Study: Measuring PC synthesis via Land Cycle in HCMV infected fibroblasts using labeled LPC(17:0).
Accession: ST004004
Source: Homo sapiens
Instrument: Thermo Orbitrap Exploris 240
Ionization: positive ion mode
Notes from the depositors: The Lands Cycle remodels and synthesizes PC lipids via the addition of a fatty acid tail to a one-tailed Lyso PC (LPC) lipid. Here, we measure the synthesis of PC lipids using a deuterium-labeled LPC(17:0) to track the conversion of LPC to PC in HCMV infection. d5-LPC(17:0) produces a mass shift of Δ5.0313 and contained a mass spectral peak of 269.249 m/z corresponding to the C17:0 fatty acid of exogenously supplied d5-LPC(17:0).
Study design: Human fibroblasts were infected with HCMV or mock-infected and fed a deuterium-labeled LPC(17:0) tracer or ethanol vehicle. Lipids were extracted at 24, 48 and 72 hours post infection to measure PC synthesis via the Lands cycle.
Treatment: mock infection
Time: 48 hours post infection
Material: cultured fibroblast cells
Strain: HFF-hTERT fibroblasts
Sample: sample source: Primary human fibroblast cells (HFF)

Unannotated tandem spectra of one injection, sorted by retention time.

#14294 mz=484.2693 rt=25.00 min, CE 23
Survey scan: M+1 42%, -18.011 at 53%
m/e	abundance [%]
51.912	49
66.985	49
74.921	50
104.930	47
151.930	51
153.961	47
221.922	51
227.062	49
245.860	50
273.141	46
401.053	58
484.274	100

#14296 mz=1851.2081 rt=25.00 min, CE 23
m/e	abundance [%]
154.757	100
160.625	67
171.753	72
346.362	87
380.545	93
532.523	82
654.669	76
686.679	85
736.759	77
942.443	71
982.458	96
1045.296	77

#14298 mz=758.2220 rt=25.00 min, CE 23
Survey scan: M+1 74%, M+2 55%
m/e	abundance [%]
121.946	4
149.045	13
167.056	11
221.084	19
225.043	10
239.095	27
281.051	32
295.104	8
299.062	100
341.017	9
355.070	42
359.029	36
415.037	38
429.088	63
475.003	5
503.107	59
705.160	4
758.224	7

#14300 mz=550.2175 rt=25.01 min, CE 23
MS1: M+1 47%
m/e	abundance [%]
60.917	97
62.007	100
70.084	98
108.957	100

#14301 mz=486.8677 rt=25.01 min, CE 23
m/e	abundance [%]
69.905	91
93.119	89
119.074	80
140.957	89
148.050	80
204.159	100
351.287	83
366.390	77
373.820	85
434.284	83

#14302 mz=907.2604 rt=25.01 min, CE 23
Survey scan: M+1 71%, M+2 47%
m/e	abundance [%]
107.967	89
154.864	76
241.845	100
618.476	75

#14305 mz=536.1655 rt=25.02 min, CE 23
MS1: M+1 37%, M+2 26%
m/e	abundance [%]
59.958	20
80.085	19
156.152	22
180.033	19
198.040	21
281.052	24
299.062	100
339.178	18
385.339	18
415.036	38
503.108	35

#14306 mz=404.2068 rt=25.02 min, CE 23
m/e	abundance [%]
51.909	89
109.018	87
152.995	80
161.203	82
320.670	100
390.300	88

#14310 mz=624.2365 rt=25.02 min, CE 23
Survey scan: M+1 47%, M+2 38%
m/e	abundance [%]
88.978	95
104.030	75
132.887	98
168.131	76
184.148	85
239.095	84
246.960	97
278.976	71
288.694	81
311.812	76
450.349	99
495.756	100
582.137	70

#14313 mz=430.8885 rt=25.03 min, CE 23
m/e	abundance [%]
70.955	48
80.027	53
91.057	52
110.082	52
349.770	51
359.029	67
360.029	85
361.026	100

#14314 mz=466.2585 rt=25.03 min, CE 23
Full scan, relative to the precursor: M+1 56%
m/e	abundance [%]
120.003	71
153.050	76
341.686	75
341.846	80
381.897	79
382.008	88
395.668	100

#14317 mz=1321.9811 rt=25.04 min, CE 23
m/e	abundance [%]
152.995	23
153.003	21
181.868	25
295.240	27
560.527	26
763.141	22
1109.125	27
1179.918	30
1321.990	100

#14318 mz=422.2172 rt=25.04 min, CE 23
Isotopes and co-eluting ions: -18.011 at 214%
m/e	abundance [%]
57.048	70
59.917	69
64.943	83
72.917	84
138.964	73
204.126	78
240.858	76
274.906	83
308.743	77
315.656	100
413.758	77

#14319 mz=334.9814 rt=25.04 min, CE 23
m/e	abundance [%]
58.982	84
90.028	80
166.098	80
176.835	84
194.052	79
205.024	100

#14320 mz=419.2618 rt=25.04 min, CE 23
m/e	abundance [%]
107.078	75
182.881	85
350.893	100
386.094	67

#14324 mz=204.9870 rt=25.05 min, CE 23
m/e	abundance [%]
45.993	8
47.073	9
53.895	8
66.022	9
84.960	10
88.978	10
121.971	10
138.829	9
171.205	10
176.992	10
204.987	100

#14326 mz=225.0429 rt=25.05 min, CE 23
m/e	abundance [%]
87.117	18
91.885	22
115.984	18
127.995	19
192.962	20
198.031	17
225.043	100

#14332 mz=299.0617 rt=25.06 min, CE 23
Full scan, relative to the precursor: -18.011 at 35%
m/e	abundance [%]
69.916	81
70.009	76
98.026	89
163.112	88
196.989	84
281.052	100

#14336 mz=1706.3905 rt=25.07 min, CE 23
m/e	abundance [%]
155.770	93
197.595	76
207.243	91
216.915	84
234.385	95
371.100	94
864.883	92
1041.900	97
1566.268	100

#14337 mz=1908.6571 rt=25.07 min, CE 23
m/e	abundance [%]
168.579	76
472.358	64
536.588	70
642.061	66
774.057	78
819.563	75
836.471	72
1044.840	99
1194.408	100
1474.425	78
1664.827	87

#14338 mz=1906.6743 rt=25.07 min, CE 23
m/e	abundance [%]
151.294	97
168.558	91
175.942	97
288.256	88
371.453	85
380.494	83
474.727	83
475.809	92
695.887	96
755.887	86
1392.023	100

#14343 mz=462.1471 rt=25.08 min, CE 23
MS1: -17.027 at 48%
m/e	abundance [%]
86.962	76
103.090	93
146.091	83
202.088	100
351.354	76
370.773	86

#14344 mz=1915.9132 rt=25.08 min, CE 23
m/e	abundance [%]
322.143	75
323.372	80
325.146	77
352.715	84
450.357	100
584.776	83
697.410	91
767.263	93
1582.466	87
1712.997	97

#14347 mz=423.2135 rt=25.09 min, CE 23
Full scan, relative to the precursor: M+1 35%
m/e	abundance [%]
127.095	7
128.852	7
260.886	8
423.214	100

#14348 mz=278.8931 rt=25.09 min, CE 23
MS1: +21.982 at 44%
m/e	abundance [%]
144.142	100
265.793	88

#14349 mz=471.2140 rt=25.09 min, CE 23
m/e	abundance [%]
170.207	18
271.262	21
392.733	18
444.274	20
471.213	100

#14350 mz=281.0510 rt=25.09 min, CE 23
m/e	abundance [%]
86.103	58
118.913	48
161.197	48
179.128	50
215.061	61
258.094	69
281.051	100

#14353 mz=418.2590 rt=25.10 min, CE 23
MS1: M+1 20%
m/e	abundance [%]
58.900	80
98.124	100
100.140	93
104.045	77
106.022	86
180.912	100
359.132	82

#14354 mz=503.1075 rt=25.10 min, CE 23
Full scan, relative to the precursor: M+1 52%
m/e	abundance [%]
62.946	17
69.884	19
108.858	19
149.045	30
239.095	23
281.051	22
299.061	100
415.036	73
503.110	22

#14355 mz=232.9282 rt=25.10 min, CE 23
m/e	abundance [%]
88.978	100
96.906	52
206.897	50

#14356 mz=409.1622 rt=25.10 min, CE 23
m/e	abundance [%]
58.934	23
65.072	23
79.966	24
82.097	19
153.158	22
201.233	23
256.130	23
306.080	30
372.846	23
409.163	100

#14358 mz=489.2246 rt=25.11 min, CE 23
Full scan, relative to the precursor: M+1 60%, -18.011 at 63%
m/e	abundance [%]
90.096	7
93.124	6
115.864	6
154.992	5
196.996	6
489.225	100

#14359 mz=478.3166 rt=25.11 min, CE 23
m/e	abundance [%]
88.978	100
260.030	84
322.292	83
344.982	80
374.864	98
401.448	90
476.792	100

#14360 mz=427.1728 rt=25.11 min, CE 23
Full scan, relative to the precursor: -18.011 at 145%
m/e	abundance [%]
69.879	19
87.060	18
148.100	19
188.079	18
191.218	17
351.683	18
427.174	100

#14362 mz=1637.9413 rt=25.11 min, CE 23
m/e	abundance [%]
174.854	55
196.888	60
246.444	61
275.725	61
461.419	61
532.916	100
707.236	78
837.445	65
932.913	72
1388.046	77
1431.069	71

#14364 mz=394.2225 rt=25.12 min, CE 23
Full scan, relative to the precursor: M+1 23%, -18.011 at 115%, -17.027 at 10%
m/e	abundance [%]
70.924	78
74.970	87
192.130	82
205.051	88
225.235	92
237.088	100

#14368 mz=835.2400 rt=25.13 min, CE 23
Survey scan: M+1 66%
m/e	abundance [%]
129.958	68
134.139	84
150.897	69
260.856	100
369.746	87

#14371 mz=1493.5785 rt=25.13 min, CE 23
m/e	abundance [%]
158.045	77
159.159	75
181.982	75
231.853	87
272.037	90
296.809	77
316.002	100
368.152	77
377.980	82
558.701	80
694.663	83
1022.334	92

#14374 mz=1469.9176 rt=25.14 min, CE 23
m/e	abundance [%]
232.094	100
327.602	92
342.008	86

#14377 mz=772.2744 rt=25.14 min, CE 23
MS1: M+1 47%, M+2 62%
m/e	abundance [%]
88.918	78
99.872	84
151.176	86
211.879	74
323.977	95
614.641	100

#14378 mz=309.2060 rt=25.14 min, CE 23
m/e	abundance [%]
55.791	68
72.436	65
73.545	62
81.167	75
97.030	61
106.320	75
130.446	67
147.122	69
164.264	76
168.305	68
202.066	100

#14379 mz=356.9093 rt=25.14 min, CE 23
m/e	abundance [%]
58.919	71
68.040	87
151.013	81
151.809	79
287.006	100

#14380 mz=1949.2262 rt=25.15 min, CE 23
m/e	abundance [%]
231.440	87
257.088	93
374.807	85
457.283	100
471.528	89
500.551	94
566.504	98
882.575	86
1603.531	100
1875.978	100

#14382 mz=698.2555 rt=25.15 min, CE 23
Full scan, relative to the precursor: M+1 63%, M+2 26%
m/e	abundance [%]
89.026	78
178.814	91
194.217	89
219.256	81
346.293	79
428.102	75
440.827	86
463.877	84
618.534	100

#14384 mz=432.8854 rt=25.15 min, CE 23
m/e	abundance [%]
104.110	92
147.092	100
156.020	81
161.151	77
207.823	70
267.047	79
342.728	95
374.141	80
393.701	82

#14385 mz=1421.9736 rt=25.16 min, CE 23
m/e	abundance [%]
960.265	17
1043.106	16
1058.053	18
1147.624	16
1199.598	17
1421.970	100

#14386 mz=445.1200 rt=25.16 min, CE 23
m/e	abundance [%]
75.015	40
143.124	53
318.935	50
327.223	47
359.028	100

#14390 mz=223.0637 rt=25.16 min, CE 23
m/e	abundance [%]
76.941	11
117.022	12
169.884	17
182.879	12
223.063	100

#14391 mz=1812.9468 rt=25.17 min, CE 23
m/e	abundance [%]
189.290	80
205.869	77
207.129	74
216.583	81
221.592	79
257.611	77
264.789	100
482.402	91
568.933	85
757.105	86
1618.516	83
1722.355	76

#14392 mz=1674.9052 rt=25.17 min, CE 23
m/e	abundance [%]
478.865	85
886.461	87
1065.898	93
1261.786	87
1527.113	100

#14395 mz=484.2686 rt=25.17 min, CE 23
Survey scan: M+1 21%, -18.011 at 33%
m/e	abundance [%]
54.080	35
59.923	33
112.048	38
118.129	34
119.993	33
203.224	40
404.781	33
484.274	100

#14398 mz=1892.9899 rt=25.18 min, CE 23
m/e	abundance [%]
188.673	82
208.511	68
227.002	68
231.351	67
260.569	84
269.519	74
281.695	74
304.776	65
309.443	75
315.795	73
341.732	100
378.793	77
1063.549	82
1136.055	91

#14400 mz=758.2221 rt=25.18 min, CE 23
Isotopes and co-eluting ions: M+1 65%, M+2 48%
m/e	abundance [%]
149.045	13
167.056	10
221.084	14
225.043	11
239.095	21
281.050	28
286.281	4
295.104	7
299.062	100
341.019	9
355.070	38
359.028	39
415.037	45
429.089	71
430.091	4
475.004	5
503.107	56
758.222	8

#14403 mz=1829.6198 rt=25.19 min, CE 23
m/e	abundance [%]
217.283	84
228.322	83
262.623	89
553.507	78
628.725	77
779.602	100
1237.779	85
1765.160	94

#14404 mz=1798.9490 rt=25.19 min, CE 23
m/e	abundance [%]
229.041	83
280.727	78
399.481	80
404.071	100
424.728	89
428.215	89
447.060	99
721.234	83
904.391	89
1779.537	97

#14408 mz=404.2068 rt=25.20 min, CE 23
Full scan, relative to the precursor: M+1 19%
m/e	abundance [%]
64.865	77
91.817	87
102.897	81
133.774	91
165.362	86
168.458	100
172.468	87
191.989	89
193.611	82

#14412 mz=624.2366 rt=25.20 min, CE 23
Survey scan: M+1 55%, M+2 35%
m/e	abundance [%]
70.052	85
90.977	82
190.079	80
261.237	81
283.042	100
301.966	87
434.777	90

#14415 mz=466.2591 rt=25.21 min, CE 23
m/e	abundance [%]
68.893	87
116.081	100
131.931	87
189.012	84

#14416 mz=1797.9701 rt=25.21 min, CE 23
m/e	abundance [%]
199.757	87
478.596	93
500.212	100
516.306	94
549.670	86
844.544	88
1455.771	84
1486.150	92

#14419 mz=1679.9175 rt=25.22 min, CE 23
m/e	abundance [%]
166.770	64
169.540	69
197.981	66
235.238	73
263.667	79
322.877	67
509.100	72
546.642	66
556.826	71
1276.952	100

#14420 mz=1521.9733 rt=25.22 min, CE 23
m/e	abundance [%]
159.726	18
254.738	18
295.092	13
411.003	13
531.730	16
582.713	17
902.931	20
1521.966	100

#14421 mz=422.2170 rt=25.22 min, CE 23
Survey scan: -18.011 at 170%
m/e	abundance [%]
278.096	90
289.045	93
324.142	84
384.239	100

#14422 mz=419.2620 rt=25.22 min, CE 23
m/e	abundance [%]
60.933	82
62.062	100
220.077	78
294.193	78
350.893	88

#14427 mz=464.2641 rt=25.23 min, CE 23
m/e	abundance [%]
91.950	81
114.154	81
164.163	100
384.676	91

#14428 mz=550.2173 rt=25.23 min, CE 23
m/e	abundance [%]
70.786	100
83.210	92
95.599	96
107.432	89
243.357	93
269.820	97
296.951	85

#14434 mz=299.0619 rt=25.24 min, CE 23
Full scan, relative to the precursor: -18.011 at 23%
m/e	abundance [%]
87.121	71
145.829	73
191.891	96
236.057	77
299.062	100

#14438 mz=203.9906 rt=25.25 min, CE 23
m/e	abundance [%]
63.904	12
124.130	12
203.990	100

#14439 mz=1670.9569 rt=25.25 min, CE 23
m/e	abundance [%]
153.914	70
164.259	73
194.894	75
197.961	71
286.529	77
309.884	73
377.857	83
385.742	71
392.879	79
643.087	73
732.214	100

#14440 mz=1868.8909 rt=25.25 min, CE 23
m/e	abundance [%]
169.495	82
172.176	74
180.459	73
771.231	78
995.618	100
1117.467	82
1127.061	80
1610.183	86
1610.702	87

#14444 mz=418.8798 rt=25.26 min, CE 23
m/e	abundance [%]
53.992	76
85.003	86
122.933	75
196.828	92
198.207	79
214.972	86
350.894	100

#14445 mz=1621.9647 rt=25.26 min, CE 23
m/e	abundance [%]
200.924	21
212.639	18
287.664	24
429.553	20
625.371	27
1621.969	100

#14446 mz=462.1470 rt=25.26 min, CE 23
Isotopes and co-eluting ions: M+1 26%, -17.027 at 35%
m/e	abundance [%]
74.902	73
183.154	73
266.733	85
341.681	76
353.144	84
392.899	100

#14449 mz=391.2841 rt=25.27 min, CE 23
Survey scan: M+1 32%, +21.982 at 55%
m/e	abundance [%]
53.927	85
60.950	87
105.110	76
127.060	100
334.000	76
350.065	83

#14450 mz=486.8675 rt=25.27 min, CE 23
m/e	abundance [%]
120.051	77
162.979	79
228.939	100
368.336	82
413.361	84
